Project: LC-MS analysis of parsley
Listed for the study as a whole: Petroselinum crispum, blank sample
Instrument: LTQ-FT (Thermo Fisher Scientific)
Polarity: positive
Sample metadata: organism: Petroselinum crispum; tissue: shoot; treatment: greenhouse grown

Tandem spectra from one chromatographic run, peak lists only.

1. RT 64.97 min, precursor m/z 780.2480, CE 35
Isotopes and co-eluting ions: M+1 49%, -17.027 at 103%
mz,intensity
392.275,31
417.353,24
434.489,36
451.261,33
519.398,37
579.490,32
599.028,50
617.395,18
618.364,100
652.402,24
731.728,27
734.317,30
735.307,32
762.200,99

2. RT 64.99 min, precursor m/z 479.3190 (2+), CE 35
mz,intensity
146.999,25
402.257,34
411.143,38
428.324,47
446.324,85
455.195,64
461.389,84
490.297,67
499.175,25
516.305,80
534.328,88
560.376,100
604.291,68
648.417,22

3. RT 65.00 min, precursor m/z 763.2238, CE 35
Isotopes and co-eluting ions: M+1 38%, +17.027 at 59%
mz,intensity
270.989,52
328.976,77
430.174,38
519.121,87
521.449,45
563.339,48
573.475,41
595.358,42
600.390,62
601.261,80
629.043,100
703.965,43
744.628,37
745.352,38

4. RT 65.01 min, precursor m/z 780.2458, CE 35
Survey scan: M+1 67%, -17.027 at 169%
mz,intensity
239.014,31
309.164,31
379.308,70
403.995,38
416.824,55
510.311,33
539.027,50
573.634,49
599.208,100
618.350,34
623.953,55
657.973,34
761.297,60
762.210,92

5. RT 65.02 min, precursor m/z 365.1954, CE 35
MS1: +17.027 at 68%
mz,intensity
181.090,5
185.168,3
201.070,4
203.132,13
277.178,7
279.108,6
289.335,5
305.203,10
307.302,14
319.294,4
329.296,8
334.377,3
337.090,4
347.135,100

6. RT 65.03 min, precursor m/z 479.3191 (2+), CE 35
mz,intensity
265.039,27
317.269,28
348.897,23
428.175,47
446.309,69
455.176,36
461.367,72
490.262,55
516.120,96
534.220,100
543.261,24
560.383,49
603.838,49
648.318,23

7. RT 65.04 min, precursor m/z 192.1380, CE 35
mz,intensity
59.902,6
119.020,1
132.976,100
146.114,4
147.010,8
147.954,5
150.054,29
151.080,16
164.036,3
174.023,2

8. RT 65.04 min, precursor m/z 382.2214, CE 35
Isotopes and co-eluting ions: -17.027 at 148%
mz,intensity
161.002,7
168.194,7
225.046,5
278.215,7
279.034,6
286.181,14
321.958,12
335.998,25
348.655,6
352.418,6
363.364,29
364.179,100
365.119,47
366.029,5

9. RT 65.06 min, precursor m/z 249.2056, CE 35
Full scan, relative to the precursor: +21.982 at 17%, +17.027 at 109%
mz,intensity
100.899,5
114.911,29
116.963,11
132.980,2
172.973,100
174.907,6
189.119,1
191.112,3
203.009,2
213.124,2
217.089,2
221.077,3
231.026,18
231.906,2

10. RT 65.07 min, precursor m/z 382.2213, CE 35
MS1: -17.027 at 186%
mz,intensity
136.081,7
151.150,7
156.928,7
175.121,8
208.105,11
277.053,6
293.110,5
311.143,8
322.281,9
346.298,18
363.211,21
364.211,100
365.052,74
373.267,9

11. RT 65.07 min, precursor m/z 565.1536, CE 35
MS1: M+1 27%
mz,intensity
271.052,100
317.236,1
403.241,3
433.116,42
483.743,4
507.495,1
529.145,2
546.461,2
547.198,3

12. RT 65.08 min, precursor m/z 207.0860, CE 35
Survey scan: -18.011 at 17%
mz,intensity
88.873,18
109.008,5
110.882,8
128.941,27
132.976,41
144.923,27
147.074,17
149.013,41
151.076,83
161.006,5
165.024,5
176.165,12
179.059,7
189.082,100

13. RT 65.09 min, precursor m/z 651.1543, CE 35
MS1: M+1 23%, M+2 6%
mz,intensity
271.002,99
272.188,98
314.219,1
403.122,2
404.253,3
433.108,2
434.121,11
476.273,5
502.169,1
519.150,25
520.197,100
566.012,8
633.113,1
633.996,4

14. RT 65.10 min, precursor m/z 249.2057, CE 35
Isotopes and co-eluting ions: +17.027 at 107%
mz,intensity
100.971,8
115.015,27
116.915,14
135.054,2
173.100,100
174.934,8
188.964,6
190.813,3
203.121,3
213.112,2
217.058,2
221.011,3
231.002,20
239.882,2

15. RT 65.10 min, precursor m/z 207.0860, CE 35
mz,intensity
68.954,8
88.922,19
110.956,11
128.918,27
133.045,42
145.038,26
146.864,30
148.987,34
151.015,91
165.041,7
176.091,13
177.149,6
179.091,8
189.001,100

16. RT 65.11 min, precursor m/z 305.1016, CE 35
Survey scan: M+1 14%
mz,intensity
202.996,100
287.156,2

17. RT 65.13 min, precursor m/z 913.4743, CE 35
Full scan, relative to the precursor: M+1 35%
mz,intensity
630.400,14
662.444,20
716.104,1
733.459,7
751.433,100
775.478,5
793.338,2
824.429,3
841.449,1
859.532,5
869.357,1
877.362,3
895.283,4

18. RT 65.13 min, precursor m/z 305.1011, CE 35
mz,intensity
203.025,100
287.055,3

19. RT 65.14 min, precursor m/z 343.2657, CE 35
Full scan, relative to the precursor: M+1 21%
mz,intensity
173.165,1
247.202,1
269.227,1
307.117,4
314.135,2
325.252,100

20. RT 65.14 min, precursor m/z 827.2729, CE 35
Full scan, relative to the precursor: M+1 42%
mz,intensity
258.225,7
286.237,10
301.035,100
311.204,4
343.163,12
409.289,2
475.156,2
659.454,2
677.217,9
679.669,2
694.636,4
695.334,29
741.275,2
752.556,2

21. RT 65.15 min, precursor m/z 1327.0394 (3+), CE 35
mz,intensity
771.036,13
1036.908,9
1202.009,13
1356.873,64
1357.841,12
1405.977,21
1406.693,17
1462.564,53
1463.236,38
1476.850,9
1603.686,14
1604.591,100
1617.699,8
1618.405,8

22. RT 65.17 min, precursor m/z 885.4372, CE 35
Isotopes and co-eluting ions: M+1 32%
mz,intensity
399.283,1
602.372,12
616.381,2
634.398,18
688.365,2
705.303,9
723.382,100
747.401,2
760.520,1
765.443,3
813.364,1
831.513,7
849.379,7
867.211,3

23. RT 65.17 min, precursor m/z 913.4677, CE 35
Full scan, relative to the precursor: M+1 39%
mz,intensity
612.500,2
630.369,12
661.880,2
662.489,16
716.488,2
733.256,10
751.311,100
775.203,6
793.305,2
824.238,3
841.369,2
859.502,7
877.471,7
895.501,3

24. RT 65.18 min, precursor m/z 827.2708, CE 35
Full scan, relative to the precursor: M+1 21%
mz,intensity
258.101,11
286.083,11
297.058,2
301.097,100
313.155,2
343.064,8
367.148,2
475.217,2
659.011,2
677.216,7
693.277,2
695.219,26
783.224,2
809.282,5

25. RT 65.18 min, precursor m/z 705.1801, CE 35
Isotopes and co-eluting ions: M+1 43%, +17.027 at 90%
mz,intensity
283.899,17
312.295,17
319.149,30
337.368,23
527.455,20
557.149,20
573.070,30
576.552,24
661.163,27
673.278,25
674.005,18
677.546,18
686.192,40
687.351,100

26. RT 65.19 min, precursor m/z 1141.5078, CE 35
mz,intensity
704.451,8
730.366,3
747.024,3
832.448,4
850.342,85
886.411,2
892.415,4
904.301,7
909.386,2
961.374,7
978.846,23
979.476,100
1012.341,35
1066.448,6

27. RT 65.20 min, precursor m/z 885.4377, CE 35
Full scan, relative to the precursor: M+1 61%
mz,intensity
600.472,1
602.380,8
616.295,1
634.320,14
688.451,1
705.273,9
723.301,100
747.353,3
765.550,2
796.327,1
813.336,2
831.374,6
849.452,4
867.283,3

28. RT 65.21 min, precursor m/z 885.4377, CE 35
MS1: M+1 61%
mz,intensity
602.485,3
603.420,7
617.415,2
634.612,7
635.458,14
705.499,2
706.343,9
723.460,25
724.341,100
748.549,3
814.444,2
832.411,6
850.376,5
868.402,4

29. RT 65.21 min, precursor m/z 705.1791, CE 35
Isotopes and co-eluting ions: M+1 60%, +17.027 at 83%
mz,intensity
529.195,37
533.576,23
540.367,29
555.133,40
557.314,22
563.572,34
575.902,46
619.107,22
637.627,24
638.830,27
648.407,44
661.018,100
686.296,88
687.453,81

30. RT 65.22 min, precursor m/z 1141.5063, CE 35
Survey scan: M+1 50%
mz,intensity
672.510,2
704.422,7
730.338,2
747.224,2
832.417,3
850.306,66
892.153,2
898.204,2
904.456,6
909.359,2
961.421,5
979.354,100
1012.348,20
1066.513,3
